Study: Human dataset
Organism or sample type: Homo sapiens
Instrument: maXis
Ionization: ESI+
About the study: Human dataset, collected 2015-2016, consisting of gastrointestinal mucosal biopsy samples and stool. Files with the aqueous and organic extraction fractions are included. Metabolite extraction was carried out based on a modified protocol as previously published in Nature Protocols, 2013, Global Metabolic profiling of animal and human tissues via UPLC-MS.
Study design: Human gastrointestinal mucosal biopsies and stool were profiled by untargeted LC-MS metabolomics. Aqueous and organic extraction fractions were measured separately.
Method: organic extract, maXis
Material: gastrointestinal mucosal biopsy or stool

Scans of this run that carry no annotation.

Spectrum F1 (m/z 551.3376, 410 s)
- 551.3386; 100
- 367.3078; 17
- 184.0672; 6
- 368.3124; 4
- 155.0055; 3
- 380.3029; 3
- 489.2669; 2
- 293.2725; 2
- 465.2291; 2
- 243.1126; 2
- 104.1039; 2
- 173.0138; 1
- 506.3421; 1
- 199.0856; 1
- 447.2700; 1
- 524.2386; 1
- 142.0558; 1
- 275.2633; 1
- 186.0819; 1
- 184.0966; 1
- 98.9814; 1
- 381.3119; 1
- 341.2924; 1
- 490.2692; 1
- 95.0821; 1
- 524.3559; 1
- 121.0956; 1
- 271.1413; 1

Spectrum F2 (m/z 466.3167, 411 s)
- 294.3073; 100
- 463.2902; 37
- 464.2943; 29
- 312.3164; 23
- 295.3105; 22
- 466.3145; 9
- 392.2808; 6
- 448.3066; 6
- 313.3206; 4
- 155.0069; 4
- 184.0685; 4

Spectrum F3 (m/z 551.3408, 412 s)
- 551.3409; 100
- 367.3109; 17
- 184.0676; 7
- 368.3155; 4
- 155.0066; 3
- 173.0142; 2
- 293.2757; 2
- 380.3088; 2
- 381.3073; 2
- 275.2658; 1
- 98.9799; 1
- 447.2695; 1
- 111.0396; 1
- 187.0900; 1
- 124.9951; 1
- 341.2975; 1
- 287.1369; 1
- 155.0627; 1
- 106.0482; 1
- 266.2761; 1
- 185.0725; 1
- 334.2956; 1
- 121.0993; 1
- 425.2491; 1
- 478.3298; 1
- 112.0455; 1
- 339.2178; 1
- 426.2021; 1

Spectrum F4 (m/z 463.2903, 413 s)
- 463.2906; 100
- 294.3060; 13
- 377.1824; 3
- 312.3178; 3
- 337.1529; 2
- 127.0336; 2
- 186.0791; 2
- 156.0729; 1
- 111.0381; 1
- 295.3082; 1
- 199.0896; 1
- 338.1554; 1
- 448.3051; 1
- 142.0550; 1
- 184.0653; 1
- 392.2762; 1
- 378.1943; 1

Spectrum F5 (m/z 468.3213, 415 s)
- 98.9802; 100
- 155.0021; 81
- 294.2989; 77
- 327.3097; 55
- 425.2809; 53
- 465.2849; 53
- 184.0618; 52
- 173.0125; 51
- 142.0177; 51
- 295.3032; 38
- 328.3098; 27
- 124.0068; 25
- 137.0896; 21
- 448.2848; 21
- 169.0184; 17
- 312.3104; 17
- 112.9936; 15
- 426.2780; 15
- 388.0440; 13
- 339.2708; 13
- 466.2836; 13
- 111.1144; 12
- 392.2686; 12
- 98.0654; 12
- 313.3107; 12
- 156.0670; 11
- 133.0929; 10
- 51.9521; 10

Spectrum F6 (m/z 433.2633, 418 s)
- 169.0217; 100
- 112.9974; 58
- 184.0676; 32
- 124.9964; 12
- 163.0097; 10
- 146.0304; 8
- 349.3636; 8
- 257.1450; 8
- 95.0820; 8
- 298.1441; 7
- 61.9182; 7
- 124.0847; 7
- 217.9487; 7
- 112.8907; 7
- 172.9417; 7
- 228.0943; 7
- 315.8912; 7
- 279.2800; 6
- 323.0950; 6
- 192.0736; 6
- 92.1186; 6
- 135.1161; 6
- 96.0828; 6
- 102.0872; 6
- 163.0596; 6
- 344.1519; 6
- 201.0888; 6
- 203.0668; 6

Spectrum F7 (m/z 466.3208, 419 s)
- 294.3097; 100
- 312.3198; 27
- 295.3149; 20
- 463.2949; 13
- 466.3212; 12
- 464.2986; 8
- 155.0083; 7
- 392.2853; 7
- 448.3101; 5
- 184.0701; 5
- 313.3217; 4
- 296.3141; 3
- 169.0236; 3

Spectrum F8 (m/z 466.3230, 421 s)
- 294.3111; 100
- 312.3207; 25
- 295.3131; 20
- 466.3209; 9
- 155.0075; 7
- 392.2846; 6
- 448.3102; 5
- 313.3235; 5

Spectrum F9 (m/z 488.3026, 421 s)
- 445.2602; 100
- 176.9895; 35
- 446.2658; 28
- 488.2969; 13
- 194.9976; 11
- 427.2492; 9
- 312.3215; 9
- 234.8992; 8
- 184.0687; 7
- 145.9943; 7
- 365.2924; 6
- 308.9448; 5
- 294.3091; 5
- 295.3151; 5
- 120.9618; 5
- 136.9276; 5
- 162.9417; 5
- 177.0265; 5
- 177.9882; 5
- 135.1116; 5
- 447.2736; 4
- 192.9516; 4
- 374.2809; 4
- 218.9125; 4
- 270.9359; 4
- 316.1176; 4
- 338.9981; 4
- 195.1382; 4

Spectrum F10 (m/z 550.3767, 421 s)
- 184.0698; 100
- 104.1051; 16
- 550.3766; 14
- 367.3132; 8
- 185.0734; 7
- 124.9971; 6
- 532.3647; 6

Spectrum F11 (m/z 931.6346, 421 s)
- 466.3210; 100
- 467.3253; 28
- 294.3099; 21
- 448.3095; 15
- 312.3209; 14
- 295.3145; 6
- 468.3272; 4
- 392.2868; 4
- 449.3145; 4
- 155.0082; 4
- 184.0711; 3
- 313.3234; 3

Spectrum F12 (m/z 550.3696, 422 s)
- 184.0674; 100
- 550.3682; 24
- 104.1038; 21
- 185.0697; 8
- 532.3583; 6
- 124.9958; 5
- 367.3073; 3

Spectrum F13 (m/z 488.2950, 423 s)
- 445.2549; 100
- 176.9863; 47
- 446.2594; 23
- 488.2979; 11
- 365.2874; 10
- 461.2202; 10
- 184.0672; 9
- 194.9958; 9
- 427.2452; 8
- 136.9273; 8
- 479.2278; 8
- 192.9508; 7
- 145.9909; 7
- 252.9127; 6
- 118.9182; 5
- 228.9725; 5
- 312.3158; 5
- 154.9362; 5
- 234.9027; 4
- 364.9557; 4
- 120.9621; 4
- 93.0717; 4
- 431.2239; 4
- 216.8870; 4
- 199.1149; 3
- 262.1346; 3
- 445.3597; 3
- 366.2952; 3

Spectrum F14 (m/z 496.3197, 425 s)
- 184.0645; 100
- 355.3058; 95
- 324.3134; 26
- 356.3117; 22
- 124.9947; 22
- 478.3181; 19
- 413.3013; 19
- 104.1022; 16
- 493.2168; 16
- 185.0667; 14
- 169.0159; 14
- 357.2129; 14
- 339.2119; 13
- 81.0937; 12
- 124.0090; 12
- 204.0038; 12
- 324.2410; 12
- 305.1422; 11
- 138.1382; 11
- 496.3185; 11
- 269.1203; 10
- 299.2851; 10
- 109.0996; 10
- 192.9547; 10
- 255.1505; 10
- 169.0857; 10
- 217.0558; 10
- 264.0897; 10

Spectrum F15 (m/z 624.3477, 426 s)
- 621.9926; 100
- 539.9722; 14
- 184.0611; 8
- 477.9593; 5
- 557.9819; 4
- 393.9460; 4
- 475.9630; 3

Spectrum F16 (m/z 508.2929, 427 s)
- 367.2857; 100
- 184.0554; 73
- 341.2724; 41
- 104.0964; 41
- 368.2884; 35
- 181.0084; 27
- 124.9884; 21
- 98.9742; 18
- 336.2939; 17
- 369.2604; 16
- 166.0450; 16
- 133.0873; 15
- 367.2447; 14
- 240.0746; 14
- 151.1353; 11
- 337.1850; 11
- 339.2028; 10
- 222.0656; 10
- 184.0836; 10
- 157.0303; 10
- 127.9780; 9
- 155.9934; 9
- 182.0100; 9
- 270.0163; 9
- 342.2787; 9
- 224.0896; 9
- 483.3022; 9
- 269.1221; 8

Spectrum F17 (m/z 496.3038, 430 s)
- 355.2949; 100
- 184.0598; 43
- 356.2961; 28
- 324.3029; 12
- 496.3083; 9
- 124.9909; 7
- 123.1079; 7
- 173.0090; 6
- 154.9981; 6
- 104.0984; 6
- 149.0088; 5
- 357.2000; 5
- 413.2861; 5
- 357.3037; 5
- 216.0481; 5
- 183.9662; 4
- 310.2188; 4
- 435.2683; 4
- 137.1193; 4
- 166.0509; 4
- 324.2089; 4
- 250.1038; 4
- 210.8734; 4
- 369.1786; 4
- 201.0328; 4
- 205.0973; 4
- 232.9193; 4
- 98.9756; 4

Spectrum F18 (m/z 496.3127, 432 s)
- 355.3015; 100
- 356.3033; 37
- 324.3066; 25
- 184.0625; 25
- 173.0135; 8
- 435.2585; 6
- 155.0008; 5
- 478.3033; 5
- 142.0201; 5
- 124.9919; 5
- 341.2857; 5
- 156.0044; 5
- 124.0090; 5
- 281.2657; 4
- 184.9738; 4
- 299.2855; 4
- 357.3004; 4
- 109.0954; 4
- 163.0740; 4
- 259.0356; 3
- 393.2678; 3
- 137.0892; 3
- 95.0804; 3
- 98.9804; 3
- 306.2289; 3
- 117.0831; 3
- 217.0679; 3
- 97.1029; 3

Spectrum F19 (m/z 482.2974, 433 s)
- 341.2853; 100
- 184.0633; 30
- 342.2857; 23
- 155.0001; 13
- 310.2946; 12
- 283.0260; 9
- 149.0940; 7
- 162.9446; 7
- 215.0436; 7
- 133.0831; 7
- 131.0799; 7
- 121.0917; 7
- 165.0880; 7
- 298.0921; 7
- 113.9578; 7
- 254.9506; 7
- 279.0737; 7
- 103.0719; 6
- 186.0703; 6
- 109.0947; 6
- 173.0211; 6
- 324.2041; 6
- 397.0056; 6
- 420.2233; 6
- 479.2958; 6
- 137.0357; 6
- 324.3257; 6
- 124.9919; 6

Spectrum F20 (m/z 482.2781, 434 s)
- 341.2717; 100
- 184.0544; 59
- 310.2785; 19
- 340.2560; 16
- 342.2772; 16
- 96.0792; 15
- 163.0008; 13
- 341.3266; 12
- 339.2576; 12
- 343.2824; 12
- 121.0889; 11
- 181.1154; 9
- 207.0929; 9
- 216.0421; 9
- 150.1309; 9
- 391.2441; 9
- 107.0408; 8
- 101.0477; 8
- 151.1335; 8
- 213.1375; 8
- 150.0262; 8
- 313.1385; 8
- 389.2023; 8
- 225.0341; 7
- 101.9127; 7
- 206.0987; 7
- 230.9948; 7
- 137.0277; 7

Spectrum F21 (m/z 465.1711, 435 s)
- 465.1713; 100
- 294.2717; 19
- 409.1168; 15
- 309.0753; 7
- 312.2780; 7
- 410.1165; 7
- 295.2733; 7
- 463.2359; 6
- 253.0231; 3
- 98.9701; 3
- 333.0796; 3
- 184.0431; 3
- 137.0249; 3
- 161.0725; 3
- 353.0586; 3
- 296.2759; 2
- 333.1435; 2
- 448.2652; 2
- 313.2921; 2
- 369.1102; 2
- 178.0276; 2
- 379.1135; 2
- 394.7080; 2
- 219.0053; 2
- 257.0361; 2
- 118.9274; 2
- 174.1111; 2
- 177.0689; 2

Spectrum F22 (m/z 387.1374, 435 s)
- 174.9911; 100
- 331.0829; 42
- 119.0706; 29
- 231.0451; 21
- 324.2777; 21
- 135.0590; 19
- 175.9962; 17
- 227.0144; 16
- 213.9200; 14
- 132.0759; 12
- 149.1170; 12
- 316.9474; 11
- 224.7668; 11
- 271.2517; 11
- 225.0587; 11
- 172.9983; 11
- 180.0489; 11
- 281.1013; 11
- 297.2390; 11
- 237.0096; 11
- 184.0500; 11
- 365.1132; 11
- 369.0911; 11
- 385.2321; 11
- 175.0724; 10
- 185.0248; 10
- 197.9976; 10
- 138.9988; 10

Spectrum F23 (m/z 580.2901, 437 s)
- 189.0525; 100
- 392.2452; 61
- 439.2877; 42
- 294.2784; 31
- 115.0260; 23
- 440.2904; 14
- 295.2823; 11
- 251.0005; 11
- 140.0530; 10
- 393.2472; 10
- 190.0537; 9
- 171.0439; 9
- 307.2617; 6
- 269.0090; 6
- 208.9947; 6
- 154.9924; 6
- 395.2632; 6
- 184.0502; 6
- 465.1788; 5
- 124.0611; 5
- 441.3001; 5
- 97.0541; 5
- 310.2752; 5
- 179.1578; 5
- 289.2527; 5
- 394.2492; 4
- 267.2321; 4
- 109.0870; 4

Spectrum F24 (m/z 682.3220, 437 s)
- 499.2773; 100
- 623.2571; 83
- 184.0500; 65
- 500.2852; 37
- 497.3219; 30
- 624.2595; 20
- 498.3246; 16
- 682.3229; 12
- 341.2625; 9
- 146.9645; 9
- 501.2876; 9
- 625.2490; 9
- 157.0678; 8
- 139.0568; 8
- 367.0500; 7
- 185.0535; 7
- 441.1900; 7
- 214.0867; 7
- 213.0875; 7
- 137.0437; 7
- 281.2107; 7
- 186.0508; 6
- 342.2694; 6
- 459.2987; 6
- 321.1971; 6
- 244.0882; 5
- 266.2559; 5
- 539.3196; 5

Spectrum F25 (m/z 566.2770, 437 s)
- 425.2729; 100
- 392.2441; 87
- 294.2790; 78
- 175.0388; 31
- 341.2638; 18
- 295.2809; 17
- 156.1177; 17
- 109.0864; 15
- 381.2881; 15
- 236.9869; 14
- 111.1051; 11
- 101.0108; 11
- 426.2773; 11
- 393.2453; 10
- 254.9965; 9
- 339.1747; 9
- 208.9950; 8
- 142.0115; 7
- 194.0973; 7
- 267.2339; 7
- 302.9613; 7
- 313.2452; 7
- 150.9902; 7
- 162.0115; 7
- 307.2576; 7
- 563.8708; 7
- 100.1101; 7
- 250.2674; 7

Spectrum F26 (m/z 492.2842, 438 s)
- 320.2920; 100
- 184.0504; 69
- 338.2988; 50
- 321.2950; 49
- 489.3020; 19
- 474.2773; 19
- 418.2554; 18
- 185.0513; 17
- 154.9893; 16
- 104.0966; 14
- 126.9577; 14
- 280.9742; 14
- 150.9267; 13
- 274.9629; 13
- 179.0859; 12
- 326.7998; 12
- 339.3082; 12
- 355.1737; 12
- 137.0403; 12
- 142.0033; 12
- 193.1708; 12
- 358.6575; 12
- 373.2233; 12
- 124.9845; 11
- 206.9901; 11
- 229.9535; 11
- 251.0415; 11
- 291.2312; 11

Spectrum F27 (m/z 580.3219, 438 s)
- 439.3101; 100
- 189.0626; 93
- 392.2642; 86
- 294.2946; 56
- 115.0323; 29
- 440.3127; 24
- 393.2666; 22
- 295.2986; 18
- 209.0059; 16
- 190.0646; 14
- 307.2774; 14
- 154.9978; 12
- 441.3267; 12
- 251.0124; 11
- 269.0233; 11
- 184.0589; 8
- 341.2808; 8
- 109.0921; 8
- 395.2906; 8
- 171.0519; 7
- 312.3053; 7
- 135.1092; 7
- 97.0938; 7
- 173.0688; 7
- 99.0388; 7
- 123.1096; 6
- 267.2522; 6
- 310.2881; 6

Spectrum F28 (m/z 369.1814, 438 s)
- 119.0774; 100
- 120.0800; 19
- 133.0556; 14
- 135.0718; 11
- 107.0783; 11
- 91.0480; 7
- 159.1059; 7
- 104.0540; 6
- 105.0635; 6
- 205.1059; 4
- 117.0603; 4
- 103.0475; 4
- 144.0850; 4
- 92.0563; 4
- 169.0845; 3
- 115.0458; 3

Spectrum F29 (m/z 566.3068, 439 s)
- 425.2980; 100
- 381.3107; 59
- 294.2940; 30
- 392.2659; 29
- 156.1266; 28
- 184.0584; 24
- 426.3035; 23
- 154.9979; 21
- 133.0577; 20
- 341.2859; 16
- 310.2853; 14
- 151.1034; 14
- 355.2032; 14
- 267.2492; 13
- 159.0449; 12
- 225.0980; 11
- 382.3138; 11
- 295.2953; 11
- 255.0169; 11
- 95.0811; 10
- 342.0876; 10
- 465.2083; 10
- 175.0420; 10
- 393.2747; 10
- 504.3050; 10
- 123.1151; 9
- 142.0394; 9
- 541.3106; 9

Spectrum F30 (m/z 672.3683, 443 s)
- 184.0581; 100
- 490.3137; 11
- 185.0606; 10
- 489.3152; 10
- 672.3693; 8
- 146.9678; 7
- 467.3354; 5
- 613.2985; 5
- 124.9897; 5
- 341.2745; 4
- 416.1387; 3
- 377.1384; 3
- 496.2979; 3
